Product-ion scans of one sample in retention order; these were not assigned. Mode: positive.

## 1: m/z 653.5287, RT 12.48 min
<pre>
MZ=337.1037|INT=100
MZ=653.5295|INT=31
MZ=338.1074|INT=28
MZ=651.5450|INT=4
MZ=369.2404|INT=4
MZ=339.1064|INT=3
MZ=371.2563|INT=2
MZ=317.1600|INT=2
</pre>

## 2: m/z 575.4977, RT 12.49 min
<pre>
MZ=575.5016|INT=100
MZ=235.1301|INT=89
MZ=337.1012|INT=75
MZ=309.2758|INT=38
MZ=338.1080|INT=28
MZ=310.2756|INT=25
MZ=261.1108|INT=24
MZ=365.1360|INT=23
MZ=573.4435|INT=21
MZ=573.4861|INT=18
</pre>

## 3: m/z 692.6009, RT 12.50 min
<pre>
MZ=255.2303|INT=100
MZ=283.2628|INT=25
MZ=409.2637|INT=12
MZ=297.2772|INT=11
MZ=690.5655|INT=11
MZ=256.2364|INT=11
MZ=309.2835|INT=7
MZ=107.0858|INT=5
MZ=298.2838|INT=5
MZ=195.1385|INT=5
</pre>

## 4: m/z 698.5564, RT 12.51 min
<pre>
MZ=698.5596|INT=100
MZ=695.5811|INT=30
MZ=696.5732|INT=18
MZ=307.2573|INT=15
MZ=283.2618|INT=14
MZ=695.5191|INT=12
MZ=387.2470|INT=9
MZ=383.2165|INT=8
MZ=415.2728|INT=8
MZ=560.5073|INT=8
</pre>

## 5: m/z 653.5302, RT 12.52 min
<pre>
MZ=337.1032|INT=100
MZ=653.5311|INT=32
MZ=338.1070|INT=25
MZ=651.5513|INT=6
MZ=317.1743|INT=3
MZ=283.2592|INT=2
</pre>

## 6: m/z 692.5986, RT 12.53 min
<pre>
MZ=255.2317|INT=100
MZ=283.2616|INT=20
MZ=256.2343|INT=15
MZ=297.2764|INT=12
MZ=692.5986|INT=7
MZ=690.5702|INT=6
MZ=121.1008|INT=5
MZ=311.2959|INT=5
MZ=177.1083|INT=5
MZ=383.2088|INT=4
</pre>

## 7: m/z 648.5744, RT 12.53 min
<pre>
MZ=337.1031|INT=100
MZ=255.2299|INT=32
MZ=338.1078|INT=11
MZ=283.2622|INT=4
MZ=256.2299|INT=4
</pre>

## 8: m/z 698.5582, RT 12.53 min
<pre>
MZ=698.5571|INT=100
MZ=695.5788|INT=51
MZ=307.2643|INT=21
MZ=696.5548|INT=20
MZ=311.2932|INT=12
MZ=308.2656|INT=12
MZ=197.0145|INT=11
MZ=411.2863|INT=10
MZ=119.0940|INT=9
MZ=291.1564|INT=9
</pre>

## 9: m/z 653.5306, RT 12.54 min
<pre>
MZ=337.1027|INT=100
MZ=653.5287|INT=24
MZ=338.1071|INT=19
MZ=651.5582|INT=6
MZ=369.2353|INT=2
MZ=283.2635|INT=2
MZ=339.1078|INT=2
</pre>

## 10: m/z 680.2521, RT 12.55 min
<pre>
MZ=365.1339|INT=100
MZ=337.1021|INT=48
MZ=366.1373|INT=21
MZ=551.3258|INT=12
MZ=338.1055|INT=10
MZ=495.2698|INT=8
MZ=607.3889|INT=7
MZ=552.3316|INT=4
MZ=663.4516|INT=3
MZ=367.1425|INT=3
</pre>

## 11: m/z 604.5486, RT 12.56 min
<pre>
MZ=255.2298|INT=100
MZ=365.1357|INT=41
MZ=256.2325|INT=37
MZ=257.2369|INT=13
MZ=105.0753|INT=12
MZ=563.3853|INT=12
MZ=145.1025|INT=11
MZ=283.2616|INT=10
MZ=149.1707|INT=9
MZ=261.1110|INT=9
</pre>

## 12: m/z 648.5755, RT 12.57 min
<pre>
MZ=337.1035|INT=100
MZ=255.2312|INT=46
MZ=338.1086|INT=12
MZ=256.2364|INT=6
MZ=283.2597|INT=5
MZ=307.2020|INT=2
MZ=307.1826|INT=2
MZ=284.2596|INT=2
</pre>

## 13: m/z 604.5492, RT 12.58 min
<pre>
MZ=255.2328|INT=100
MZ=365.1406|INT=36
MZ=283.2617|INT=21
MZ=256.2310|INT=20
MZ=177.1638|INT=11
MZ=601.9311|INT=10
MZ=325.1941|INT=9
MZ=95.1023|INT=9
MZ=99.0444|INT=9
MZ=135.1149|INT=8
</pre>

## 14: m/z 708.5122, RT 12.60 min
<pre>
MZ=365.1324|INT=100
MZ=551.3251|INT=29
MZ=607.3871|INT=28
MZ=663.4527|INT=24
MZ=366.1371|INT=20
MZ=495.2663|INT=13
MZ=608.3886|INT=13
MZ=552.3316|INT=12
MZ=496.2706|INT=7
MZ=705.5577|INT=7
</pre>

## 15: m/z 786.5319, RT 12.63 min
<pre>
MZ=124.0867|INT=100
MZ=125.0896|INT=13
MZ=307.2610|INT=13
MZ=604.5750|INT=6
MZ=782.6030|INT=6
MZ=271.2544|INT=5
MZ=445.2220|INT=5
MZ=783.6151|INT=4
MZ=720.6199|INT=4
MZ=483.3434|INT=3
</pre>

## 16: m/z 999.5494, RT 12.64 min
<pre>
MZ=337.1035|INT=100
MZ=338.1081|INT=21
MZ=685.4307|INT=10
MZ=686.4390|INT=5
MZ=339.1096|INT=3
</pre>

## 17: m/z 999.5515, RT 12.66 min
<pre>
MZ=337.1038|INT=100
MZ=338.1074|INT=19
MZ=685.4333|INT=12
MZ=686.4388|INT=3
MZ=339.1076|INT=2
</pre>

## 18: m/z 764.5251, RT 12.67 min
<pre>
MZ=764.5241|INT=100
MZ=175.1327|INT=66
MZ=389.2502|INT=63
MZ=233.1737|INT=58
MZ=679.4557|INT=52
MZ=157.1221|INT=51
MZ=447.2941|INT=50
MZ=762.5699|INT=45
MZ=186.1231|INT=43
MZ=621.4147|INT=42
</pre>

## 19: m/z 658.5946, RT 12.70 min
<pre>
MZ=309.2765|INT=100
MZ=317.1715|INT=61
MZ=310.2844|INT=37
MZ=655.5317|INT=35
MZ=311.2929|INT=26
MZ=656.5302|INT=21
MZ=345.2133|INT=16
MZ=318.1772|INT=12
MZ=333.2031|INT=11
MZ=495.2644|INT=11
</pre>

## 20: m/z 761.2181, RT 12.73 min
<pre>
MZ=233.1736|INT=100
MZ=175.1313|INT=92
MZ=621.4135|INT=56
MZ=117.0914|INT=50
MZ=157.1235|INT=44
MZ=447.2919|INT=43
MZ=302.2087|INT=41
MZ=679.4645|INT=37
MZ=99.0800|INT=37
MZ=737.4924|INT=36
</pre>

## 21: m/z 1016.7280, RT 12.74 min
<pre>
MZ=1016.7294|INT=100
MZ=1014.7602|INT=50
MZ=1014.2517|INT=46
MZ=117.0886|INT=41
MZ=175.1344|INT=37
MZ=1013.7435|INT=34
MZ=233.1714|INT=25
MZ=293.1979|INT=25
MZ=853.5837|INT=24
MZ=264.1790|INT=20
</pre>

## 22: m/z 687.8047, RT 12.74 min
<pre>
MZ=685.4354|INT=100
MZ=447.2914|INT=19
MZ=563.3733|INT=17
MZ=621.4167|INT=15
MZ=117.0906|INT=14
MZ=389.2463|INT=12
MZ=505.3325|INT=11
MZ=380.2417|INT=11
MZ=186.1226|INT=11
MZ=175.1326|INT=11
</pre>

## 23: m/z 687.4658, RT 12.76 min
<pre>
MZ=685.4351|INT=100
MZ=687.4628|INT=34
MZ=505.3317|INT=21
MZ=389.2519|INT=18
MZ=679.4600|INT=18
MZ=447.2914|INT=17
MZ=233.1736|INT=15
MZ=117.0924|INT=14
MZ=563.3757|INT=14
MZ=438.2884|INT=13
</pre>

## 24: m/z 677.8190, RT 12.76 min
<pre>
MZ=365.1352|INT=100
MZ=337.1022|INT=41
MZ=366.1387|INT=15
MZ=607.3878|INT=13
MZ=495.2650|INT=12
MZ=551.3264|INT=12
MZ=338.1069|INT=7
MZ=552.3324|INT=6
MZ=608.3912|INT=4
MZ=663.4449|INT=4
</pre>

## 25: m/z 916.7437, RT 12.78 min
<pre>
MZ=309.2779|INT=100
MZ=916.7379|INT=33
MZ=310.2809|INT=16
MZ=913.6553|INT=8
MZ=583.3876|INT=6
MZ=849.6647|INT=6
MZ=795.5643|INT=6
MZ=435.2563|INT=5
MZ=914.6841|INT=5
MZ=267.1769|INT=5
</pre>

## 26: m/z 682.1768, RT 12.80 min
<pre>
MZ=365.1341|INT=100
MZ=337.1035|INT=49
MZ=366.1388|INT=28
MZ=663.4476|INT=23
MZ=447.2895|INT=20
MZ=175.1336|INT=19
MZ=117.0902|INT=17
MZ=505.3351|INT=16
MZ=233.1728|INT=15
MZ=563.3736|INT=14
</pre>

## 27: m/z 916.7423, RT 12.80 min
<pre>
MZ=309.2792|INT=100
MZ=310.2770|INT=25
MZ=916.7392|INT=25
MZ=913.6627|INT=13
MZ=302.2018|INT=9
MZ=913.7281|INT=8
MZ=269.2286|INT=6
MZ=781.5991|INT=6
MZ=679.4787|INT=5
MZ=554.8583|INT=5
</pre>

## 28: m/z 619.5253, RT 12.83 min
<pre>
MZ=619.5220|INT=100
MZ=617.5173|INT=4
MZ=311.2932|INT=4
MZ=312.3028|INT=3
MZ=311.2043|INT=3
MZ=338.1149|INT=2
MZ=203.1781|INT=2
MZ=111.1197|INT=2
MZ=109.1122|INT=2
MZ=164.9121|INT=2
</pre>

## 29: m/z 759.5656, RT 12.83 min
<pre>
MZ=233.1753|INT=100
MZ=175.1326|INT=84
MZ=117.0901|INT=74
MZ=157.1205|INT=65
MZ=447.2935|INT=55
MZ=563.3748|INT=53
MZ=389.2458|INT=53
MZ=409.2643|INT=50
MZ=679.4559|INT=46
MZ=291.2153|INT=41
</pre>

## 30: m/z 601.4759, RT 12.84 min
<pre>
MZ=255.2306|INT=100
MZ=283.2641|INT=17
MZ=261.1467|INT=12
MZ=158.9638|INT=10
MZ=317.2056|INT=9
MZ=365.1353|INT=9
MZ=366.1279|INT=8
MZ=601.4846|INT=7
MZ=233.0739|INT=7
MZ=291.1952|INT=7
</pre>

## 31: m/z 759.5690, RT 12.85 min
<pre>
MZ=175.1319|INT=100
MZ=233.1722|INT=84
MZ=447.2910|INT=64
MZ=117.0902|INT=58
MZ=157.1216|INT=52
MZ=389.2484|INT=44
MZ=273.1843|INT=42
MZ=186.1228|INT=41
MZ=679.4662|INT=41
MZ=505.3302|INT=37
</pre>

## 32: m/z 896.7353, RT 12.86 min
<pre>
MZ=283.2603|INT=100
MZ=893.6697|INT=26
MZ=894.6729|INT=22
MZ=554.3596|INT=16
MZ=894.7339|INT=16
MZ=175.1346|INT=15
MZ=226.9531|INT=13
MZ=233.1730|INT=12
MZ=284.2667|INT=12
MZ=365.1361|INT=11
</pre>

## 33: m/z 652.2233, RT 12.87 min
<pre>
MZ=337.1033|INT=100
MZ=338.1059|INT=22
MZ=255.2287|INT=6
MZ=339.1090|INT=3
MZ=256.2370|INT=2
MZ=295.1905|INT=2
</pre>

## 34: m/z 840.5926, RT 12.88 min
<pre>
MZ=838.6404|INT=100
MZ=311.2886|INT=30
MZ=233.1747|INT=19
MZ=837.6567|INT=19
MZ=215.1516|INT=19
MZ=447.2981|INT=19
MZ=291.2148|INT=16
MZ=837.6099|INT=16
MZ=175.1345|INT=13
MZ=612.9150|INT=12
</pre>

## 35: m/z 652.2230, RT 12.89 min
<pre>
MZ=337.1031|INT=100
MZ=338.1074|INT=21
MZ=255.2323|INT=5
MZ=339.1089|INT=4
MZ=256.2346|INT=3
</pre>

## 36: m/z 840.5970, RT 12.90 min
<pre>
MZ=838.6379|INT=100
MZ=175.1335|INT=29
MZ=837.6478|INT=26
MZ=837.7452|INT=20
MZ=166.1254|INT=19
MZ=117.0933|INT=18
MZ=247.8286|INT=16
MZ=157.1210|INT=15
MZ=159.1145|INT=15
MZ=337.0970|INT=14
</pre>

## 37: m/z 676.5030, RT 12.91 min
<pre>
MZ=365.1359|INT=100
MZ=337.1032|INT=52
MZ=366.1381|INT=14
MZ=117.0932|INT=5
MZ=338.1059|INT=4
MZ=175.1314|INT=4
MZ=447.2892|INT=4
MZ=673.5321|INT=4
MZ=226.9477|INT=4
MZ=674.5534|INT=3
</pre>

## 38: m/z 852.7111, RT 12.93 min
<pre>
MZ=337.1051|INT=100
MZ=283.2627|INT=85
MZ=539.4421|INT=79
MZ=852.7040|INT=38
MZ=540.4429|INT=34
MZ=284.2687|INT=33
MZ=850.6957|INT=27
MZ=849.6373|INT=26
MZ=227.1433|INT=18
MZ=124.0856|INT=14
</pre>

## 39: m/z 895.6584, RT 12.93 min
<pre>
MZ=283.2635|INT=100
MZ=895.6667|INT=22
MZ=893.6871|INT=14
MZ=506.3405|INT=14
MZ=679.5159|INT=13
MZ=893.6090|INT=9
MZ=233.1769|INT=9
MZ=206.1350|INT=9
MZ=148.1241|INT=9
MZ=513.3608|INT=9
</pre>

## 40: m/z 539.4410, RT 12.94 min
<pre>
MZ=227.1388|INT=100
MZ=539.4424|INT=63
MZ=228.1442|INT=37
MZ=282.2699|INT=7
MZ=158.9597|INT=6
MZ=164.9205|INT=5
MZ=163.0136|INT=5
MZ=146.1027|INT=4
MZ=253.2647|INT=4
MZ=184.1340|INT=4
</pre>

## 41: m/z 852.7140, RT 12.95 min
<pre>
MZ=337.1021|INT=100
MZ=283.2625|INT=94
MZ=539.4403|INT=79
MZ=850.6980|INT=27
MZ=284.2618|INT=27
MZ=338.1039|INT=20
MZ=413.3741|INT=18
MZ=227.1414|INT=17
MZ=540.4521|INT=16
MZ=849.6346|INT=15
</pre>

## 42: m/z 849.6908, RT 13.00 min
<pre>
MZ=283.2622|INT=100
MZ=847.6682|INT=39
MZ=849.6912|INT=33
MZ=567.4331|INT=27
MZ=565.4189|INT=14
MZ=133.0860|INT=13
MZ=337.1023|INT=13
MZ=539.4355|INT=13
MZ=203.1804|INT=12
MZ=507.4364|INT=11
</pre>

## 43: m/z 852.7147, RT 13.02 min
<pre>
MZ=283.2612|INT=100
MZ=852.7158|INT=32
MZ=337.1019|INT=20
MZ=284.2612|INT=17
MZ=849.6871|INT=17
MZ=850.6979|INT=14
MZ=539.4606|INT=13
MZ=327.2908|INT=9
MZ=395.3728|INT=7
MZ=133.0869|INT=7
</pre>

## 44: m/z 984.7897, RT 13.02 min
<pre>
MZ=283.2628|INT=100
MZ=284.2600|INT=15
MZ=395.3654|INT=13
MZ=982.7480|INT=11
MZ=981.7038|INT=10
MZ=982.8199|INT=9
MZ=232.8979|INT=9
MZ=226.9494|INT=9
MZ=981.7800|INT=9
MZ=221.1439|INT=9
</pre>

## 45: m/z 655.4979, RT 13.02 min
<pre>
MZ=337.1059|INT=100
MZ=338.1043|INT=89
MZ=307.2609|INT=55
MZ=653.5312|INT=51
MZ=339.1087|INT=29
MZ=499.4143|INT=25
MZ=652.5577|INT=18
MZ=317.1751|INT=17
MZ=371.2563|INT=15
MZ=365.1341|INT=12
</pre>

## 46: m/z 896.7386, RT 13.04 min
<pre>
MZ=283.2617|INT=100
MZ=896.7361|INT=41
MZ=284.2652|INT=35
MZ=893.6535|INT=9
MZ=894.6843|INT=8
MZ=149.1356|INT=8
MZ=641.4351|INT=8
MZ=183.2093|INT=7
MZ=459.3711|INT=6
MZ=195.1221|INT=6
</pre>

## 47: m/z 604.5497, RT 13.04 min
<pre>
MZ=255.2306|INT=100
MZ=291.1900|INT=16
MZ=256.2390|INT=12
MZ=365.1323|INT=11
MZ=602.4797|INT=9
MZ=261.1072|INT=7
MZ=297.2742|INT=5
MZ=105.0747|INT=5
MZ=283.2581|INT=5
MZ=261.1461|INT=5
</pre>

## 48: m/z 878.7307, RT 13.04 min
<pre>
MZ=875.6921|INT=100
MZ=876.7571|INT=94
MZ=427.2844|INT=93
MZ=117.0881|INT=83
MZ=310.2756|INT=81
MZ=430.2970|INT=71
MZ=233.1761|INT=59
MZ=214.1388|INT=58
MZ=177.1605|INT=57
MZ=876.6591|INT=57
</pre>

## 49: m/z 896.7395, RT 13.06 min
<pre>
MZ=283.2603|INT=100
MZ=896.7375|INT=40
MZ=284.2661|INT=16
MZ=894.6960|INT=11
MZ=327.2881|INT=11
MZ=175.1329|INT=10
MZ=273.1824|INT=7
MZ=143.1071|INT=6
MZ=233.1718|INT=6
MZ=117.0921|INT=5
</pre>

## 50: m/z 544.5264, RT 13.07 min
<pre>
MZ=283.2611|INT=100
MZ=337.1062|INT=55
MZ=365.1378|INT=9
MZ=285.2689|INT=8
MZ=275.0836|INT=7
MZ=498.4035|INT=7
MZ=234.0828|INT=7
MZ=147.0125|INT=7
MZ=229.1315|INT=7
MZ=344.2184|INT=6
</pre>

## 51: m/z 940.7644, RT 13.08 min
<pre>
MZ=283.2608|INT=100
MZ=940.7642|INT=45
MZ=284.2664|INT=15
MZ=937.7142|INT=11
MZ=613.4872|INT=7
MZ=938.7002|INT=6
MZ=285.2689|INT=6
MZ=133.0872|INT=6
MZ=937.6380|INT=5
MZ=937.7676|INT=5
</pre>

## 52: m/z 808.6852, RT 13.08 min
<pre>
MZ=283.2635|INT=100
MZ=284.2657|INT=44
MZ=808.6804|INT=23
MZ=806.6703|INT=14
MZ=806.6188|INT=14
MZ=177.1231|INT=11
MZ=805.6147|INT=8
MZ=165.0867|INT=8
MZ=267.9948|INT=8
MZ=551.4297|INT=8
</pre>

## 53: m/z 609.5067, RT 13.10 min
<pre>
MZ=609.5074|INT=100
MZ=607.5219|INT=14
MZ=307.2601|INT=7
MZ=256.2323|INT=6
MZ=337.1001|INT=6
MZ=158.9663|INT=5
MZ=607.4616|INT=5
MZ=607.9069|INT=4
MZ=243.1727|INT=4
MZ=283.2600|INT=4
</pre>

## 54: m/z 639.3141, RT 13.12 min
<pre>
MZ=325.1977|INT=100
MZ=337.1058|INT=45
MZ=637.5257|INT=25
MZ=353.2458|INT=20
MZ=329.2072|INT=13
MZ=409.2746|INT=13
MZ=326.1995|INT=13
MZ=354.2470|INT=11
MZ=111.0816|INT=11
MZ=151.1140|INT=10
</pre>

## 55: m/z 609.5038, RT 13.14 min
<pre>
MZ=609.5065|INT=100
MZ=607.5092|INT=20
MZ=337.1036|INT=10
MZ=209.0773|INT=8
MZ=226.9467|INT=7
MZ=200.9537|INT=7
MZ=366.1395|INT=7
MZ=267.1598|INT=7
MZ=607.3761|INT=5
MZ=365.1320|INT=5
</pre>

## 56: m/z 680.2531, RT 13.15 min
<pre>
MZ=365.1344|INT=100
MZ=337.1033|INT=48
MZ=366.1378|INT=22
MZ=338.1075|INT=8
MZ=367.1435|INT=3
</pre>

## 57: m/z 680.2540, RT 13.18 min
<pre>
MZ=365.1347|INT=100
MZ=337.1043|INT=49
MZ=366.1383|INT=23
MZ=338.1073|INT=12
MZ=367.1415|INT=3
</pre>

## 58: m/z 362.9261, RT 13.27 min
<pre>
MZ=105.0340|INT=100
MZ=163.0755|INT=47
MZ=106.0349|INT=15
MZ=164.0765|INT=10
MZ=321.2282|INT=8
MZ=90.9765|INT=7
MZ=185.8929|INT=7
MZ=158.9611|INT=6
MZ=279.1264|INT=5
MZ=188.1638|INT=5
</pre>

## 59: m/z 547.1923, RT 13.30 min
<pre>
MZ=337.1027|INT=100
MZ=338.1039|INT=27
MZ=233.0764|INT=15
MZ=234.0791|INT=6
MZ=339.1151|INT=5
MZ=184.9796|INT=4
MZ=226.9481|INT=4
MZ=132.9929|INT=3
MZ=231.1168|INT=3
MZ=296.9052|INT=3
</pre>

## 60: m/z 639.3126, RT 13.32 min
<pre>
MZ=325.1947|INT=100
MZ=337.1009|INT=59
MZ=338.1071|INT=18
MZ=365.1343|INT=8
MZ=80.0551|INT=7
MZ=226.9614|INT=6
MZ=90.9776|INT=6
MZ=261.1410|INT=6
MZ=365.2569|INT=5
MZ=269.9804|INT=5
</pre>

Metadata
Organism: Homo sapiens
Mass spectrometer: maXis
Study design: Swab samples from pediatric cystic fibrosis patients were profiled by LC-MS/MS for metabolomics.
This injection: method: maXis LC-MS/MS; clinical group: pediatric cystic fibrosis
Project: Pediatric CF samples
Repository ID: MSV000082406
